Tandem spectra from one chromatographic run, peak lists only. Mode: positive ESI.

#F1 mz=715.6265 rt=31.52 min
(359.302 28%) / (423.031 18%) / (425.119 20%) / (547.056 26%) / (595.248 51%) / (596.577 41%) / (598.640 38%) / (617.094 30%) / (627.434 39%) / (657.463 97%) / (669.295 40%) / (671.311 26%) / (697.404 100%) / (698.350 39%)

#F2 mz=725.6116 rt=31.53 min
(235.176 25%) / (310.347 33%) / (332.893 31%) / (335.402 39%) / (370.299 61%) / (395.318 28%) / (431.077 67%) / (432.168 100%) / (472.502 61%) / (498.232 28%) / (596.334 28%) / (682.629 41%) / (708.158 57%) / (708.723 29%)

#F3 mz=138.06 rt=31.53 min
(55.982 11%) / (68.908 10%) / (70.049 4%) / (82.939 7%) / (95.981 37%) / (110.018 100%) / (110.856 22%) / (120.033 17%) / (120.901 61%) / (123.050 4%)

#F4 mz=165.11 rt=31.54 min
(58.907 7%) / (82.911 23%) / (105.100 4%) / (109.121 3%) / (122.045 7%) / (122.985 43%) / (123.992 100%) / (136.149 3%) / (136.978 26%) / (137.989 10%) / (143.973 6%) / (147.004 28%) / (147.899 87%)

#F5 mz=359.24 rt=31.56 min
(298.026 9%) / (299.114 9%) / (300.127 10%) / (301.243 9%) / (313.145 10%) / (314.025 16%) / (315.085 15%) / (317.255 9%) / (324.155 8%) / (331.073 12%) / (332.126 12%) / (341.141 56%) / (342.065 45%) / (359.243 100%)

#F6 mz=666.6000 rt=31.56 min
(301.332 22%) / (437.228 26%) / (448.426 17%) / (520.419 18%) / (530.805 44%) / (539.344 34%) / (602.408 19%) / (603.326 17%) / (622.301 44%) / (623.259 26%) / (631.107 18%) / (637.516 34%) / (648.227 100%) / (649.473 42%)

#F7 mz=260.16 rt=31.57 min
(148.020 16%) / (188.189 17%) / (200.054 17%) / (202.191 17%) / (215.081 17%) / (216.031 17%) / (217.222 17%) / (218.096 22%) / (231.127 20%) / (232.234 38%) / (241.171 15%) / (242.096 100%) / (243.157 27%) / (245.224 15%)

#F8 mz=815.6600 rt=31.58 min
(370.962 19%) / (425.977 15%) / (443.118 15%) / (505.476 12%) / (608.701 12%) / (721.315 26%) / (730.122 34%) / (746.618 12%) / (755.507 14%) / (756.988 23%) / (757.588 51%) / (773.241 100%) / (774.837 17%) / (797.401 36%)

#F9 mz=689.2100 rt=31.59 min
(377.160 64%) / (416.246 44%) / (453.247 40%) / (498.965 39%) / (553.048 77%) / (571.287 64%) / (572.450 48%) / (585.668 52%) / (620.705 47%) / (644.387 79%) / (645.513 69%) / (659.556 63%) / (670.357 99%) / (671.179 100%)

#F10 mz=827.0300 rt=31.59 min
(384.267 18%) / (476.170 17%) / (537.352 27%) / (540.172 24%) / (639.305 18%) / (698.154 20%) / (736.125 38%) / (743.847 22%) / (757.326 18%) / (759.046 48%) / (780.802 43%) / (783.360 27%) / (808.496 27%) / (827.018 100%)

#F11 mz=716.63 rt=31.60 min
(350.809 27%) / (359.411 25%) / (430.499 43%) / (467.080 31%) / (502.235 35%) / (577.181 28%) / (622.762 29%) / (648.009 49%) / (657.004 26%) / (670.096 44%) / (671.200 33%) / (689.382 25%) / (698.333 100%) / (699.245 75%)

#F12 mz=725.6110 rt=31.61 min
(371.018 10%) / (390.226 7%) / (429.763 8%) / (431.057 100%) / (448.877 33%) / (551.494 8%) / (635.353 7%) / (653.433 9%) / (657.218 8%) / (661.198 7%) / (681.198 10%) / (683.154 13%) / (695.540 9%) / (707.477 51%)

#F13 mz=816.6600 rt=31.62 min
(425.156 14%) / (425.990 13%) / (517.083 13%) / (657.493 15%) / (670.114 12%) / (722.467 16%) / (726.343 18%) / (758.493 100%) / (769.714 24%) / (774.143 16%) / (786.696 15%) / (798.508 58%) / (799.227 22%) / (801.143 25%)

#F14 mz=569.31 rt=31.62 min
(355.044 14%) / (437.090 18%) / (481.963 14%) / (507.288 15%) / (510.133 24%) / (524.367 14%) / (525.265 33%) / (526.097 22%) / (533.547 18%) / (538.218 19%) / (550.261 32%) / (551.178 100%) / (552.026 27%) / (552.747 20%)

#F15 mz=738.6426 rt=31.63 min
(403.350 69%) / (431.205 74%) / (563.442 71%) / (570.907 77%) / (578.390 67%) / (652.786 77%) / (670.875 81%) / (674.785 83%) / (678.627 71%) / (694.462 69%) / (697.301 52%) / (703.579 78%) / (720.671 89%) / (721.313 100%)

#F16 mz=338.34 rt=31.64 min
(135.038 7%) / (184.177 6%) / (198.132 6%) / (254.263 6%) / (268.268 8%) / (279.082 7%) / (280.165 6%) / (282.207 10%) / (294.160 8%) / (295.159 7%) / (303.256 68%) / (310.171 8%) / (320.147 26%) / (321.226 100%)

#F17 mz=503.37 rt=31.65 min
(192.821 17%) / (281.098 16%) / (413.362 17%) / (441.017 22%) / (457.116 19%) / (459.246 47%) / (460.126 17%) / (461.385 16%) / (467.114 23%) / (471.213 16%) / (485.162 89%) / (485.759 17%) / (486.359 40%) / (487.087 100%)

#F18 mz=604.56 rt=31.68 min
(354.310 20%) / (364.235 19%) / (445.542 26%) / (458.384 30%) / (488.503 36%) / (518.624 27%) / (544.425 34%) / (545.967 27%) / (559.248 63%) / (560.149 36%) / (586.275 38%) / (587.142 100%) / (588.121 21%) / (595.863 20%)

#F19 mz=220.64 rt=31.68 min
(161.084 18%) / (162.055 34%) / (164.128 17%) / (176.023 36%) / (177.016 37%) / (178.001 40%) / (178.982 40%) / (192.041 30%) / (193.029 27%) / (202.072 81%) / (203.060 100%) / (204.076 67%) / (205.030 27%) / (206.095 16%)

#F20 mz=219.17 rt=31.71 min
(160.129 8%) / (161.145 4%) / (162.096 5%) / (174.031 7%) / (175.153 5%) / (176.094 10%) / (177.119 19%) / (177.978 9%) / (189.071 12%) / (191.007 13%) / (201.066 23%) / (202.061 14%) / (203.157 100%) / (203.983 7%)

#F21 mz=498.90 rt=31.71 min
(362.815 8%) / (412.328 9%) / (430.799 19%) / (438.272 100%) / (439.305 39%) / (453.018 10%) / (454.064 21%) / (455.206 18%) / (456.378 6%) / (463.273 7%) / (470.111 7%) / (471.374 9%) / (480.191 45%) / (481.170 38%)

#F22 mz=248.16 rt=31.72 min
(161.087 17%) / (164.081 16%) / (188.125 12%) / (189.033 28%) / (190.007 16%) / (192.122 14%) / (202.157 22%) / (203.238 13%) / (204.025 24%) / (218.047 17%) / (218.943 18%) / (220.078 31%) / (230.110 100%) / (231.074 43%)

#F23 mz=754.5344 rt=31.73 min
(443.076 5%) / (464.309 3%) / (556.797 3%) / (571.576 22%) / (627.263 3%) / (655.214 3%) / (695.310 100%) / (696.720 4%) / (708.311 3%) / (710.285 7%) / (718.217 7%) / (726.333 6%) / (736.505 16%) / (737.346 7%)

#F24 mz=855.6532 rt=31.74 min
(453.685 42%) / (485.393 40%) / (553.185 28%) / (627.714 33%) / (659.961 100%) / (711.493 36%) / (719.874 60%) / (787.679 38%) / (790.903 65%) / (796.362 56%) / (797.247 30%) / (810.598 29%) / (823.891 32%) / (838.333 63%)

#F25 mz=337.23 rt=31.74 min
(236.070 12%) / (278.135 25%) / (278.944 24%) / (291.169 22%) / (292.018 22%) / (293.028 40%) / (294.114 28%) / (294.724 12%) / (296.002 26%) / (309.157 14%) / (310.151 15%) / (318.192 13%) / (319.124 100%) / (320.248 76%)

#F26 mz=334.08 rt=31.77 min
(261.223 9%) / (272.056 16%) / (274.136 19%) / (276.275 11%) / (288.130 27%) / (289.135 23%) / (290.342 26%) / (291.194 15%) / (292.191 9%) / (305.177 16%) / (306.211 30%) / (315.186 51%) / (316.159 100%) / (316.993 16%)

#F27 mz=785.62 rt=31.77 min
(339.225 27%) / (397.250 20%) / (430.944 22%) / (668.477 27%) / (683.001 100%) / (683.560 44%) / (695.949 24%) / (704.761 21%) / (725.495 20%) / (727.561 29%) / (728.125 21%) / (730.753 34%) / (743.507 51%) / (767.251 29%)

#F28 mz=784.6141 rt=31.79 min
(314.222 26%) / (321.294 27%) / (339.987 24%) / (388.179 41%) / (421.049 25%) / (591.484 25%) / (631.495 40%) / (654.536 56%) / (666.413 47%) / (668.468 43%) / (719.022 31%) / (737.790 33%) / (766.155 100%) / (766.725 29%)

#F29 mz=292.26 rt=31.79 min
(218.114 3%) / (219.108 100%) / (232.123 3%) / (233.058 4%) / (245.995 5%) / (247.093 5%) / (248.057 4%) / (249.220 3%) / (250.199 5%) / (251.161 3%) / (264.097 5%) / (265.090 3%) / (274.044 21%) / (275.075 12%)

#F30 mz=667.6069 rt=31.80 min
(375.232 36%) / (392.340 33%) / (454.139 29%) / (458.536 25%) / (593.512 30%) / (608.331 21%) / (620.850 45%) / (623.545 63%) / (624.405 56%) / (639.243 24%) / (640.340 23%) / (649.220 100%) / (649.883 43%) / (650.470 31%)

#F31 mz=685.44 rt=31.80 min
(335.132 42%) / (525.377 33%) / (526.522 36%) / (534.812 60%) / (553.344 40%) / (616.655 68%) / (617.469 57%) / (629.720 37%) / (637.368 44%) / (639.467 100%) / (641.412 76%) / (653.160 41%) / (657.345 34%) / (668.235 51%)

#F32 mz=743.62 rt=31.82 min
(323.315 25%) / (360.343 21%) / (365.144 23%) / (384.276 36%) / (466.825 26%) / (487.332 22%) / (489.209 36%) / (508.967 45%) / (529.062 39%) / (640.582 34%) / (696.910 52%) / (699.381 47%) / (714.407 39%) / (725.522 100%)

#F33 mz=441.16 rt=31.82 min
(240.170 18%) / (339.034 26%) / (382.063 28%) / (395.405 27%) / (396.208 22%) / (397.185 67%) / (398.238 29%) / (399.136 20%) / (405.028 17%) / (411.354 25%) / (412.247 24%) / (422.210 100%) / (423.267 83%) / (424.278 60%)

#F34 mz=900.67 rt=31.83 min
(322.192 58%) / (389.246 53%) / (466.333 46%) / (519.176 53%) / (528.656 32%) / (579.348 38%) / (643.543 53%) / (781.588 45%) / (782.449 54%) / (783.868 35%) / (784.698 47%) / (854.303 37%) / (861.906 100%) / (882.556 52%)

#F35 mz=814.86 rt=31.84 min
(370.398 45%) / (444.297 55%) / (458.198 96%) / (488.226 36%) / (491.321 41%) / (546.426 46%) / (572.486 39%) / (662.270 45%) / (729.335 70%) / (754.414 100%) / (782.410 41%) / (786.141 32%) / (796.289 37%) / (797.405 32%)

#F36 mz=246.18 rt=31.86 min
(162.212 16%) / (187.057 24%) / (188.144 16%) / (190.122 26%) / (200.256 17%) / (201.088 16%) / (202.138 23%) / (204.143 25%) / (216.033 18%) / (218.075 31%) / (228.166 100%) / (229.068 55%) / (231.121 44%) / (237.276 19%)

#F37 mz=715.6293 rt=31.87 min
(309.384 43%) / (393.237 42%) / (403.322 93%) / (437.416 49%) / (509.523 85%) / (540.310 57%) / (595.220 100%) / (613.374 48%) / (615.161 52%) / (646.481 52%) / (647.162 47%) / (679.110 67%) / (685.391 84%) / (697.254 55%)

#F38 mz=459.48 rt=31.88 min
(299.272 22%) / (322.086 25%) / (391.228 35%) / (399.161 36%) / (401.203 16%) / (413.126 24%) / (414.122 19%) / (415.283 63%) / (416.186 26%) / (417.395 15%) / (432.208 16%) / (441.199 100%) / (442.123 87%) / (442.908 16%)

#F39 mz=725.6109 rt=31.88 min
(260.285 23%) / (370.188 20%) / (431.064 37%) / (432.044 100%) / (449.379 31%) / (450.028 28%) / (625.500 17%) / (658.040 19%) / (662.913 34%) / (664.275 20%) / (666.354 20%) / (682.438 19%) / (708.104 18%) / (709.073 57%)

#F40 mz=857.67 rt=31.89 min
(561.515 37%) / (584.916 59%) / (626.134 37%) / (653.470 24%) / (686.951 73%) / (725.549 29%) / (754.419 55%) / (757.461 32%) / (788.645 35%) / (810.920 100%) / (811.479 24%) / (813.639 40%) / (815.557 88%) / (824.903 28%)

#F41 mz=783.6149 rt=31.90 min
(347.397 12%) / (389.969 18%) / (468.773 14%) / (599.545 13%) / (668.418 12%) / (681.269 24%) / (689.388 35%) / (700.908 12%) / (714.843 30%) / (730.652 50%) / (739.325 15%) / (743.507 18%) / (765.392 100%) / (766.339 23%)

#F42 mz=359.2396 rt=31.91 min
(285.256 18%) / (288.076 17%) / (301.055 16%) / (312.230 24%) / (314.184 32%) / (315.204 28%) / (316.227 29%) / (317.007 15%) / (331.282 40%) / (332.161 17%) / (340.241 71%) / (341.140 95%) / (342.150 100%) / (343.334 19%)

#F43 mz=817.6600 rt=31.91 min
(268.151 23%) / (351.387 28%) / (456.908 24%) / (475.974 48%) / (507.117 35%) / (540.160 26%) / (681.392 23%) / (688.805 31%) / (689.388 47%) / (743.676 39%) / (759.327 68%) / (771.410 45%) / (775.323 100%) / (789.235 54%)

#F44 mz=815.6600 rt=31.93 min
(481.312 8%) / (493.210 8%) / (647.470 6%) / (669.657 6%) / (687.793 7%) / (741.330 6%) / (745.791 8%) / (747.113 10%) / (757.374 100%) / (771.480 9%) / (772.809 15%) / (773.490 12%) / (797.182 22%) / (799.626 7%)

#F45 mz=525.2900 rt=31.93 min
(389.009 23%) / (431.055 20%) / (435.440 19%) / (457.072 37%) / (479.105 24%) / (480.217 42%) / (481.426 58%) / (482.316 28%) / (482.848 18%) / (496.430 22%) / (498.400 32%) / (507.178 100%) / (507.806 25%) / (508.403 31%)

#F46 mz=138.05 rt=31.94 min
(68.959 6%) / (81.954 6%) / (95.916 100%) / (110.132 86%) / (110.873 15%) / (120.041 11%) / (120.962 67%)

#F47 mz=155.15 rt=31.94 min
(72.945 100%) / (84.917 3%) / (108.990 3%) / (111.075 5%) / (112.067 5%) / (112.937 7%) / (113.971 29%) / (125.000 2%) / (126.152 2%) / (126.941 5%) / (137.045 4%)

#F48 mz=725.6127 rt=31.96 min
(331.112 8%) / (334.203 11%) / (431.037 100%) / (437.274 16%) / (445.272 35%) / (449.079 35%) / (472.988 9%) / (505.288 12%) / (563.259 9%) / (667.554 12%) / (678.974 14%) / (683.314 16%) / (707.315 19%) / (708.352 15%)

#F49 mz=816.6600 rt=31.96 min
(420.926 39%) / (429.219 21%) / (430.054 27%) / (527.217 23%) / (622.467 20%) / (715.051 20%) / (730.964 27%) / (758.572 100%) / (770.030 21%) / (774.653 43%) / (775.916 23%) / (776.669 29%) / (798.231 88%) / (798.944 93%)

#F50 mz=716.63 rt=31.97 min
(335.205 27%) / (379.248 26%) / (380.311 37%) / (461.435 26%) / (512.561 45%) / (519.240 30%) / (570.418 37%) / (584.887 37%) / (645.511 30%) / (656.306 43%) / (672.407 48%) / (688.320 30%) / (698.649 100%) / (699.476 40%)

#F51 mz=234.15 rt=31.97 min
(108.062 17%) / (174.170 16%) / (174.981 25%) / (176.187 18%) / (188.199 24%) / (190.233 23%) / (191.062 25%) / (192.027 30%) / (193.164 24%) / (204.130 15%) / (206.190 20%) / (216.095 100%) / (217.126 22%) / (219.265 15%)

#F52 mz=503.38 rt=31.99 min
(193.105 12%) / (292.182 12%) / (315.133 15%) / (435.251 17%) / (441.332 22%) / (444.878 21%) / (457.435 16%) / (459.286 49%) / (461.109 28%) / (462.265 15%) / (476.146 12%) / (485.152 79%) / (486.144 36%) / (487.151 100%)

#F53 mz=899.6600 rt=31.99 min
(389.301 46%) / (467.430 71%) / (501.051 100%) / (511.180 61%) / (517.900 50%) / (544.840 60%) / (631.618 48%) / (642.276 65%) / (739.315 75%) / (762.964 98%) / (831.034 92%) / (853.394 71%) / (863.511 52%) / (880.657 93%)

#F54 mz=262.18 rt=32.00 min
(190.104 6%) / (191.994 9%) / (202.139 6%) / (203.057 14%) / (204.129 8%) / (206.059 9%) / (216.071 21%) / (218.191 7%) / (219.230 11%) / (220.043 22%) / (232.143 6%) / (234.169 14%) / (244.116 100%) / (245.171 19%)

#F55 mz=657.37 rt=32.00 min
(222.060 18%) / (354.386 17%) / (403.089 21%) / (474.754 23%) / (497.235 18%) / (572.519 20%) / (583.460 20%) / (595.471 19%) / (596.243 26%) / (599.135 23%) / (613.409 34%) / (621.556 25%) / (629.489 47%) / (638.988 100%)

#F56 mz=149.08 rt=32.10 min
(66.934 31%) / (80.961 27%) / (108.036 100%) / (120.048 7%) / (120.945 5%) / (122.090 75%) / (134.036 9%)

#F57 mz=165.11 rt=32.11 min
(95.061 17%) / (105.035 11%) / (109.026 14%) / (111.000 12%) / (111.987 8%) / (121.142 11%) / (121.954 27%) / (123.072 86%) / (124.058 37%) / (135.895 10%) / (136.990 100%) / (137.846 45%) / (147.060 30%) / (148.045 28%)

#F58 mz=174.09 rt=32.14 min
(117.993 2%) / (131.896 3%) / (132.890 100%) / (134.061 3%) / (147.028 10%) / (148.975 4%)

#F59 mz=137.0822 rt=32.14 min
(94.874 100%) / (95.921 6%) / (108.983 2%) / (109.996 13%) / (119.962 14%)

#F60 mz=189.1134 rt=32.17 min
(81.036 4%) / (109.997 5%) / (134.073 5%) / (143.157 5%) / (145.131 18%) / (145.959 7%) / (147.128 12%) / (148.061 100%) / (148.896 23%) / (160.984 58%) / (162.137 5%) / (171.042 17%) / (172.064 9%) / (173.176 7%)

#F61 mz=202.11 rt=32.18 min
(120.018 3%) / (145.960 2%) / (160.985 100%) / (162.187 4%) / (174.212 4%) / (175.109 11%) / (185.029 5%) / (187.174 2%)

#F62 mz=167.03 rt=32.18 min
(98.883 3%) / (107.018 3%) / (108.854 2%) / (110.991 13%) / (122.018 4%) / (122.935 2%) / (123.955 6%) / (125.062 20%) / (126.033 2%) / (139.126 10%) / (148.916 100%) / (150.121 16%)

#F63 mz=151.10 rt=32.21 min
(83.958 5%) / (85.011 2%) / (95.036 9%) / (98.016 2%) / (106.959 4%) / (107.907 5%) / (109.042 25%) / (110.076 74%) / (110.917 100%) / (122.003 7%) / (122.956 21%) / (123.954 21%) / (132.876 5%) / (133.999 21%)

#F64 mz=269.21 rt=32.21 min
(128.996 39%) / (196.950 35%) / (209.007 19%) / (211.204 22%) / (212.167 16%) / (213.072 62%) / (225.179 23%) / (226.992 18%) / (228.118 18%) / (229.157 22%) / (241.085 49%) / (242.096 25%) / (251.118 100%) / (252.184 29%)

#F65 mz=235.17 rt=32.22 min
(150.912 4%) / (153.076 5%) / (161.041 3%) / (162.830 3%) / (165.167 10%) / (174.167 3%) / (179.062 100%) / (189.077 10%) / (190.230 5%) / (190.873 3%) / (193.064 9%) / (193.901 4%) / (207.255 12%) / (217.190 20%)

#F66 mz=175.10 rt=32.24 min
(106.973 20%) / (119.003 16%) / (131.038 5%) / (133.037 33%) / (133.976 100%) / (135.041 10%) / (138.820 3%) / (145.113 7%) / (147.075 41%) / (147.994 53%) / (157.101 25%) / (158.019 14%) / (160.012 10%)

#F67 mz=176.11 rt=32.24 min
(95.066 8%) / (95.929 9%) / (107.904 6%) / (109.066 4%) / (119.982 8%) / (133.017 6%) / (134.053 51%) / (134.972 100%) / (135.969 23%) / (147.998 21%) / (149.107 37%) / (157.889 20%) / (159.069 25%) / (160.947 49%)

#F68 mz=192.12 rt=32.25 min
(109.948 100%) / (112.124 4%) / (118.900 2%) / (136.102 4%) / (146.014 2%) / (149.030 6%) / (150.096 13%) / (151.043 35%) / (152.022 7%) / (164.155 3%) / (165.182 14%) / (174.078 3%) / (174.983 15%)

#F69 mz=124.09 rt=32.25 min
(58.074 7%) / (79.003 7%) / (94.915 5%) / (96.036 54%) / (97.015 100%) / (107.048 48%) / (108.975 4%)

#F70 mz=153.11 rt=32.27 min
(84.918 3%) / (93.082 4%) / (95.090 5%) / (97.060 9%) / (107.042 6%) / (109.054 4%) / (109.900 33%) / (110.947 61%) / (111.985 100%) / (124.021 19%) / (125.016 17%) / (126.100 29%) / (135.063 30%) / (136.023 31%)

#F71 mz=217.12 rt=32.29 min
(133.044 15%) / (149.089 12%) / (158.192 7%) / (161.038 8%) / (171.140 17%) / (173.130 24%) / (175.044 100%) / (176.089 41%) / (177.139 8%) / (189.102 40%) / (190.061 22%) / (199.078 40%) / (200.116 18%) / (202.167 14%)

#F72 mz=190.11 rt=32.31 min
(109.925 15%) / (122.054 9%) / (124.961 7%) / (136.084 7%) / (146.933 13%) / (148.059 55%) / (148.964 100%) / (149.973 48%) / (161.133 9%) / (162.112 57%) / (162.990 82%) / (172.165 20%) / (173.136 43%) / (175.037 10%)

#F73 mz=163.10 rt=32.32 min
(94.974 9%) / (107.078 20%) / (110.087 18%) / (117.120 19%) / (119.033 11%) / (120.159 12%) / (121.061 27%) / (122.019 62%) / (123.078 24%) / (135.029 100%) / (136.121 53%) / (145.050 16%) / (146.153 10%) / (148.049 12%)

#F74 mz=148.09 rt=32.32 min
(65.957 4%) / (80.945 6%) / (84.028 3%) / (106.095 9%) / (106.960 100%) / (107.865 9%) / (118.941 3%) / (120.031 37%) / (121.027 49%) / (130.074 20%)

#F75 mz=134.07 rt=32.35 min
(67.058 4%) / (92.949 100%) / (106.132 22%) / (107.014 46%) / (107.930 6%) / (117.147 11%)

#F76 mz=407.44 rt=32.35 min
(197.171 51%) / (257.023 40%) / (298.026 39%) / (310.371 24%) / (325.350 36%) / (338.127 61%) / (363.036 25%) / (364.143 90%) / (365.280 71%) / (366.227 33%) / (378.259 32%) / (379.132 100%) / (381.096 30%) / (389.163 74%)

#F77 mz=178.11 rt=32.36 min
(95.117 7%) / (96.098 11%) / (110.066 18%) / (135.026 10%) / (136.124 76%) / (137.071 100%) / (138.150 7%) / (148.905 6%) / (150.083 34%) / (151.006 27%) / (160.143 9%) / (160.993 90%) / (162.121 4%) / (163.041 11%)

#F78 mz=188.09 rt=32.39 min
(68.992 11%) / (80.952 8%) / (113.920 12%) / (132.037 12%) / (134.161 10%) / (146.069 44%) / (147.006 100%) / (147.995 61%) / (159.143 21%) / (160.010 30%) / (161.142 88%) / (169.988 58%) / (171.034 11%) / (173.148 57%)

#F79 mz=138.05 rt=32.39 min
(68.097 6%) / (69.049 7%) / (80.002 5%) / (94.010 8%) / (94.915 51%) / (95.869 100%) / (97.026 34%) / (97.990 4%) / (109.015 5%) / (109.963 29%) / (110.970 19%) / (120.028 21%) / (120.950 25%) / (123.017 8%)

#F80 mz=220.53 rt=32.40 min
(139.011 18%) / (148.863 14%) / (160.058 16%) / (161.013 22%) / (164.152 16%) / (174.800 29%) / (177.216 66%) / (178.083 98%) / (179.036 44%) / (180.206 21%) / (185.148 14%) / (192.111 100%) / (202.110 91%) / (203.141 79%)

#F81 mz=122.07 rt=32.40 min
(67.093 6%) / (68.045 3%) / (69.000 5%) / (80.985 100%) / (93.116 11%) / (93.865 48%) / (95.014 67%) / (104.000 8%) / (104.985 48%) / (106.959 17%)

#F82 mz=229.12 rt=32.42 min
(120.959 12%) / (157.136 38%) / (172.098 15%) / (173.067 46%) / (182.884 16%) / (185.056 22%) / (187.097 45%) / (188.066 42%) / (189.111 63%) / (193.246 11%) / (201.156 45%) / (202.047 51%) / (211.016 100%) / (212.120 26%)

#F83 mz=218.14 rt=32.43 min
(135.984 37%) / (146.986 54%) / (148.104 36%) / (160.186 21%) / (160.879 31%) / (162.164 67%) / (175.974 84%) / (177.192 59%) / (178.161 37%) / (190.221 100%) / (191.023 30%) / (200.038 77%) / (201.235 86%) / (203.261 89%)

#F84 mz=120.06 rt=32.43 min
(68.050 21%) / (78.007 19%) / (91.996 73%) / (92.858 100%)

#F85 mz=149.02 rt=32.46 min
(78.908 8%) / (82.046 6%) / (93.096 33%) / (105.016 7%) / (107.021 50%) / (107.901 36%) / (109.006 19%) / (119.970 9%) / (120.991 99%) / (121.978 100%) / (131.080 9%) / (131.891 17%) / (133.163 12%) / (134.096 7%)

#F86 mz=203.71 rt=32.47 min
(122.102 14%) / (136.116 22%) / (145.145 11%) / (147.020 13%) / (157.148 38%) / (160.117 35%) / (161.072 79%) / (162.161 43%) / (163.021 51%) / (175.115 100%) / (176.164 61%) / (185.079 36%) / (186.008 41%) / (189.125 14%)

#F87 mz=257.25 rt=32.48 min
(171.090 17%) / (175.148 22%) / (183.144 20%) / (198.115 30%) / (199.256 26%) / (211.105 89%) / (213.189 17%) / (215.154 44%) / (215.937 39%) / (217.273 24%) / (229.118 79%) / (230.082 38%) / (239.112 100%) / (240.035 32%)

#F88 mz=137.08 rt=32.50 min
(67.892 3%) / (92.956 2%) / (94.945 100%) / (95.898 6%) / (96.968 2%) / (109.079 9%) / (109.909 24%) / (119.891 14%)

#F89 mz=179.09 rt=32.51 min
(57.061 2%) / (104.881 3%) / (109.031 6%) / (122.926 9%) / (133.036 10%) / (134.982 11%) / (136.111 7%) / (137.019 100%) / (137.996 15%) / (150.052 2%) / (151.114 31%) / (152.002 10%) / (161.030 41%) / (162.049 10%)

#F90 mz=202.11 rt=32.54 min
(130.978 10%) / (133.116 12%) / (133.915 12%) / (135.955 17%) / (143.165 7%) / (145.015 8%) / (156.046 10%) / (160.187 30%) / (161.062 100%) / (161.986 14%) / (173.910 35%) / (175.044 43%) / (184.925 7%) / (187.189 8%)

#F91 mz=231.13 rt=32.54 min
(121.019 20%) / (133.100 17%) / (147.939 22%) / (149.171 21%) / (173.181 18%) / (185.106 51%) / (187.059 70%) / (188.065 23%) / (189.042 80%) / (190.127 84%) / (197.186 18%) / (202.117 34%) / (203.079 100%) / (213.115 74%)

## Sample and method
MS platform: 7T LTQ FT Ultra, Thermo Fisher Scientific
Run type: pooled QC
Method: reverse phase LC, positive ESI, FT-ICR
Data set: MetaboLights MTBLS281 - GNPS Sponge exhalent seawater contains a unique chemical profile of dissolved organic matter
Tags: Coral reef sea water
